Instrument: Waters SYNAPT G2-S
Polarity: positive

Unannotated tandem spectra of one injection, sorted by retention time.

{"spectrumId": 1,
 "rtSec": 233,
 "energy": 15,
 "mzs": [1168.849, 1124.824, 441.297, 413.266, 365.136, 337.104, 311.294, 309.279, 283.263, 227.200, 221.138, 184.073, 177.112, 133.086, 117.091, 105.070, 89.060, 87.044],
 "intensities": [140, 135, 365, 284, 308, 219, 276, 142, 218, 137, 179, 202, 442, 916, 158, 144, 999, 171]}

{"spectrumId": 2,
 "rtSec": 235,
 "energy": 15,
 "mzs": [1168.850, 1124.827, 1036.772, 441.298, 413.267, 365.135, 337.105, 311.294, 283.263, 227.200, 221.138, 184.073, 177.112, 133.086, 117.091, 105.070, 89.060, 87.044],
 "intensities": [125, 128, 123, 397, 295, 267, 190, 248, 218, 143, 174, 194, 438, 899, 181, 133, 999, 170]}

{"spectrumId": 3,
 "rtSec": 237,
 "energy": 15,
 "mzs": [1168.849, 1080.797, 679.512, 441.297, 413.265, 365.136, 337.105, 311.294, 283.263, 227.200, 221.138, 184.073, 177.112, 133.086, 117.091, 105.070, 89.060, 87.044],
 "intensities": [139, 131, 124, 369, 313, 281, 236, 260, 211, 130, 181, 156, 425, 955, 170, 124, 999, 205]}

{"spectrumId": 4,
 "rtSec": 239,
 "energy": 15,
 "mzs": [1168.852, 1124.824, 1080.797, 441.297, 413.266, 365.136, 337.105, 311.294, 283.263, 227.201, 221.138, 184.073, 177.112, 133.086, 117.091, 105.070, 89.060, 87.044],
 "intensities": [139, 147, 141, 419, 344, 297, 204, 229, 226, 139, 181, 164, 440, 917, 171, 142, 999, 189]}

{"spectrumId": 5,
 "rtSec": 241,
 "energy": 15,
 "mzs": [1168.851, 1080.799, 441.297, 413.266, 365.136, 337.105, 311.294, 309.279, 283.263, 227.200, 221.138, 184.074, 177.112, 133.086, 117.091, 105.070, 89.060, 87.044],
 "intensities": [143, 140, 365, 316, 311, 250, 242, 143, 217, 137, 190, 205, 494, 969, 188, 129, 999, 204]}

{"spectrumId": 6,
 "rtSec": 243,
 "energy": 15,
 "mzs": [1168.851, 1124.824, 441.297, 413.266, 365.136, 337.104, 311.294, 309.279, 283.263, 227.201, 221.138, 184.073, 177.112, 133.086, 117.091, 105.070, 89.060, 87.044],
 "intensities": [146, 137, 349, 328, 320, 233, 247, 140, 226, 150, 195, 152, 480, 882, 178, 136, 999, 205]}

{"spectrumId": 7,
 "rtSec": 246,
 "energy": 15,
 "mzs": [1168.851, 1124.824, 1036.772, 992.745, 679.511, 441.298, 413.266, 365.135, 337.104, 311.294, 283.263, 227.201, 221.138, 177.112, 133.086, 117.091, 89.060, 87.044],
 "intensities": [147, 146, 136, 126, 127, 322, 266, 269, 201, 242, 203, 147, 157, 470, 899, 179, 999, 160]}

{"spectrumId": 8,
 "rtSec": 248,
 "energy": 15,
 "mzs": [1080.796, 1036.771, 679.511, 441.297, 413.266, 365.136, 337.105, 311.294, 309.279, 283.263, 227.200, 221.138, 177.112, 133.086, 117.091, 105.070, 89.060, 87.044],
 "intensities": [143, 132, 148, 382, 329, 332, 225, 219, 138, 198, 146, 176, 441, 881, 175, 127, 999, 209]}

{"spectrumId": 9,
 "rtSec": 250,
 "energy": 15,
 "mzs": [1168.851, 1080.797, 441.298, 413.266, 365.136, 337.105, 311.294, 309.279, 283.263, 227.200, 221.139, 184.073, 177.112, 133.086, 117.091, 105.070, 89.060, 87.044],
 "intensities": [156, 136, 399, 340, 295, 234, 233, 127, 208, 128, 168, 144, 435, 890, 179, 139, 999, 187]}

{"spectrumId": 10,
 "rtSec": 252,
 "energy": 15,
 "mzs": [1168.849, 1124.824, 679.510, 441.298, 413.266, 365.135, 337.104, 311.294, 283.263, 227.201, 221.138, 184.073, 177.112, 133.086, 117.091, 105.070, 89.060, 87.044],
 "intensities": [133, 131, 125, 337, 316, 291, 235, 208, 184, 147, 193, 157, 437, 900, 160, 149, 999, 195]}

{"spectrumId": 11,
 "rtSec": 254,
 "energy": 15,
 "mzs": [1168.849, 1036.770, 679.511, 441.297, 413.266, 365.136, 337.104, 311.294, 283.263, 227.201, 221.138, 184.073, 177.112, 133.086, 117.091, 105.070, 89.060, 87.044],
 "intensities": [157, 140, 143, 433, 351, 325, 266, 233, 241, 149, 181, 187, 458, 943, 176, 168, 999, 213]}

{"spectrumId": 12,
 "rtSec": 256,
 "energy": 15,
 "mzs": [1080.796, 823.484, 822.482, 441.297, 413.265, 365.136, 337.104, 311.294, 283.264, 227.201, 221.138, 219.174, 184.073, 177.112, 133.086, 117.091, 89.060, 87.044],
 "intensities": [148, 296, 553, 421, 362, 354, 199, 224, 208, 177, 171, 433, 153, 403, 874, 188, 999, 183]}

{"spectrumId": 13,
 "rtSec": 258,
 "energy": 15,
 "mzs": [1124.824, 823.485, 822.482, 441.298, 413.266, 365.136, 337.105, 311.295, 283.263, 227.201, 221.138, 219.174, 184.073, 177.112, 133.086, 117.091, 89.060, 87.044],
 "intensities": [150, 297, 459, 360, 343, 322, 242, 216, 206, 159, 165, 391, 199, 403, 886, 168, 999, 204]}

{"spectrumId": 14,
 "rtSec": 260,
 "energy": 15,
 "mzs": [1168.852, 1124.823, 992.745, 441.298, 413.266, 365.136, 337.104, 311.294, 283.263, 227.201, 221.139, 184.073, 177.112, 133.086, 117.091, 105.070, 89.060, 87.044],
 "intensities": [146, 138, 135, 413, 347, 322, 229, 226, 210, 154, 152, 185, 439, 902, 187, 137, 999, 195]}

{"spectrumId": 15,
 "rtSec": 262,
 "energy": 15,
 "mzs": [1168.850, 1080.800, 441.297, 413.266, 365.136, 337.104, 311.294, 309.279, 283.263, 227.200, 221.138, 184.073, 177.112, 133.086, 117.091, 105.070, 89.060, 87.044],
 "intensities": [134, 134, 377, 304, 357, 224, 192, 139, 204, 131, 173, 147, 404, 874, 146, 143, 999, 180]}

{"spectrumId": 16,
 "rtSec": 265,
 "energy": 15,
 "mzs": [1080.799, 992.744, 679.511, 441.297, 413.267, 365.136, 337.105, 311.295, 283.263, 227.201, 221.138, 184.073, 177.112, 133.086, 117.091, 105.070, 89.060, 87.044],
 "intensities": [178, 152, 155, 346, 320, 371, 282, 267, 242, 148, 158, 152, 440, 950, 178, 147, 999, 173]}

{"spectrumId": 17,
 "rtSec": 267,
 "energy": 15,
 "mzs": [1124.825, 679.512, 441.297, 413.266, 365.136, 337.104, 311.295, 309.278, 283.263, 227.200, 221.138, 184.073, 177.112, 133.086, 117.091, 105.070, 89.060, 87.044],
 "intensities": [135, 175, 465, 392, 382, 251, 221, 144, 230, 162, 187, 170, 440, 963, 171, 155, 999, 211]}

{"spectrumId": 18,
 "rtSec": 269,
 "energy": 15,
 "mzs": [679.511, 442.301, 441.297, 413.266, 365.136, 337.104, 311.295, 283.263, 227.201, 221.138, 196.144, 184.073, 177.112, 133.086, 117.091, 105.070, 89.060, 87.044],
 "intensities": [177, 133, 505, 412, 387, 287, 238, 249, 184, 180, 132, 146, 451, 965, 166, 161, 999, 224]}

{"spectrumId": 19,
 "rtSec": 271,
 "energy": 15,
 "mzs": [1080.796, 679.511, 441.298, 413.266, 365.136, 337.105, 311.294, 283.263, 227.201, 221.139, 196.144, 184.073, 177.112, 133.086, 117.091, 105.070, 89.060, 87.044],
 "intensities": [141, 164, 423, 389, 362, 273, 255, 269, 156, 163, 136, 188, 432, 914, 140, 181, 999, 185]}

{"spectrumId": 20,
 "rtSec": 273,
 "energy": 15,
 "mzs": [1036.772, 679.512, 441.298, 413.266, 365.136, 337.105, 311.294, 309.278, 283.263, 227.201, 221.138, 184.074, 177.113, 133.086, 117.091, 105.070, 89.060, 87.044],
 "intensities": [157, 146, 445, 371, 437, 275, 223, 144, 247, 185, 177, 238, 431, 921, 175, 158, 999, 207]}

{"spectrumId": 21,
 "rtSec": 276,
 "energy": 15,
 "mzs": [992.746, 679.513, 441.298, 413.266, 365.136, 337.105, 311.294, 309.278, 283.263, 227.200, 221.138, 184.074, 177.112, 133.086, 117.091, 105.070, 89.060, 87.044],
 "intensities": [133, 148, 372, 340, 409, 253, 217, 139, 264, 165, 138, 315, 441, 868, 145, 170, 999, 169]}

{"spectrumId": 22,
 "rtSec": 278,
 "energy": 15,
 "mzs": [679.511, 442.300, 441.298, 413.266, 365.137, 337.105, 311.294, 309.279, 283.263, 227.200, 221.138, 184.073, 177.112, 133.086, 117.091, 105.070, 89.060, 87.044],
 "intensities": [177, 160, 509, 458, 453, 300, 258, 157, 290, 175, 183, 368, 472, 966, 157, 164, 999, 226]}

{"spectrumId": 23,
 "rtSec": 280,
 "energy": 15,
 "mzs": [679.513, 441.297, 413.266, 365.136, 337.104, 311.294, 309.279, 283.263, 227.201, 221.138, 196.145, 184.073, 177.112, 133.086, 117.091, 105.070, 89.060, 87.044],
 "intensities": [180, 546, 407, 452, 335, 274, 155, 285, 175, 157, 152, 297, 474, 919, 176, 177, 999, 218]}

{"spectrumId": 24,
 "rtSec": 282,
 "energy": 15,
 "mzs": [679.512, 442.301, 441.297, 413.266, 365.136, 337.105, 311.294, 309.279, 283.263, 227.201, 221.138, 184.073, 177.112, 133.086, 117.091, 105.070, 89.060, 87.044],
 "intensities": [151, 161, 573, 385, 464, 326, 250, 170, 278, 159, 180, 350, 403, 890, 184, 169, 999, 191]}

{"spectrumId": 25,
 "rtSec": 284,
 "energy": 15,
 "mzs": [701.494, 679.511, 441.297, 413.267, 365.136, 337.105, 311.294, 309.279, 283.263, 227.201, 221.138, 184.074, 177.112, 133.086, 117.091, 105.070, 89.060, 87.044],
 "intensities": [138, 168, 470, 312, 437, 325, 233, 154, 288, 197, 160, 428, 447, 873, 164, 155, 999, 184]}

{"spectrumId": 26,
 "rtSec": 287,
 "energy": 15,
 "mzs": [701.494, 679.512, 441.298, 413.267, 365.136, 337.105, 311.294, 309.279, 283.263, 227.200, 221.138, 184.074, 177.112, 133.086, 117.091, 105.070, 89.060, 87.044],
 "intensities": [164, 215, 493, 376, 528, 358, 265, 166, 289, 200, 159, 977, 431, 896, 165, 189, 999, 232]}

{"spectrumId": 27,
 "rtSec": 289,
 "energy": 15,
 "mzs": [679.511, 675.544, 442.301, 441.298, 413.267, 365.137, 337.105, 311.295, 309.279, 283.263, 227.201, 184.073, 177.112, 133.086, 117.091, 105.070, 89.060, 87.044],
 "intensities": [169, 175, 158, 580, 353, 477, 334, 270, 165, 300, 176, 999, 418, 902, 184, 184, 953, 181]}

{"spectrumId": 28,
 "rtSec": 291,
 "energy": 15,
 "mzs": [679.512, 442.302, 441.297, 413.266, 365.136, 337.105, 311.294, 309.279, 283.263, 227.201, 221.138, 184.073, 177.112, 133.086, 117.091, 105.070, 89.060, 87.044],
 "intensities": [167, 147, 441, 279, 451, 281, 264, 153, 291, 190, 153, 663, 417, 859, 165, 202, 999, 217]}

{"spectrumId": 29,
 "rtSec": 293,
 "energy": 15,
 "mzs": [927.660, 778.537, 679.512, 441.297, 413.266, 365.136, 337.105, 311.294, 309.278, 283.263, 227.201, 184.073, 177.112, 133.086, 117.091, 105.070, 89.060, 87.044],
 "intensities": [134, 158, 158, 407, 265, 405, 282, 233, 156, 266, 163, 999, 407, 768, 138, 171, 857, 187]}

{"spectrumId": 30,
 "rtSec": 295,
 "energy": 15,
 "mzs": [778.537, 754.538, 679.512, 678.507, 441.297, 413.266, 365.136, 337.105, 311.294, 283.263, 227.201, 221.138, 184.073, 177.112, 133.086, 105.070, 89.060, 87.044],
 "intensities": [134, 134, 140, 146, 229, 149, 235, 171, 128, 171, 97, 88, 999, 230, 458, 101, 516, 115]}
